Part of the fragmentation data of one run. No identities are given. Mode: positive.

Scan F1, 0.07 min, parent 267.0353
73.0475 100
91.0578 86
145.9522 11
227.0215 12
229.0014 30
252.9818 15
265.0208 14

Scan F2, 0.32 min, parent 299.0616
55.9552 3
73.0472 6
149.9404 10
219.8089 18
245.1257 4
266.9990 6
281.0503 5
283.0311 19
299.0616 100

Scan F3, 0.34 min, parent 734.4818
74.0970 100
147.1853 13
183.1622 53
185.1591 46
294.2239 3

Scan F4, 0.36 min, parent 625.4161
74.0970 100
147.1856 13
183.1623 24
185.1594 36
191.8479 4
207.9428 3
240.8790 3
391.1414 4

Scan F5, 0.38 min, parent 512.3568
74.0970 100
147.1865 7
183.1623 26
185.1586 6

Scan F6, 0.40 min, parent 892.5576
74.0970 66
147.1857 15
183.1621 100
185.1595 15
217.0530 49
292.2266 11
303.3165 10
401.2914 19
403.2893 14
782.5652 7

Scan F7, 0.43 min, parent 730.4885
74.0970 100
147.1856 14
183.1622 87
185.1592 16
216.9601 5
292.2274 5
403.2892 3

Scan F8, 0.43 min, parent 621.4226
74.0970 100
147.1855 10
183.1622 50
185.1593 13

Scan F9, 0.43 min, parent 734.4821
74.0970 100
75.1003 4
147.1853 11
183.1622 45
185.1593 46

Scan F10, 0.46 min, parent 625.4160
68.0463 3
74.0970 100
75.1005 4
78.1110 3
147.1853 10
183.1625 25
184.1676 4
185.1591 30
391.7079 4
501.0058 3

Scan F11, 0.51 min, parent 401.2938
74.0969 12
208.9543 9
218.9838 100
219.9846 13
220.9813 10
240.9536 34
241.9547 8
258.9639 55
276.9733 9
372.9433 32

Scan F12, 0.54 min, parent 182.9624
98.9782 9
116.9885 20
126.9727 4
134.9989 56
144.9832 14
153.0094 32
160.0818 5
162.9937 100
172.9781 10

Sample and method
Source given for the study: environmental samples
Mass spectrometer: Q Exactive
Material: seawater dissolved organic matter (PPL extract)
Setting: CTD cast seawater
Method: LC-MS/MS positive mode, Q Exactive
Data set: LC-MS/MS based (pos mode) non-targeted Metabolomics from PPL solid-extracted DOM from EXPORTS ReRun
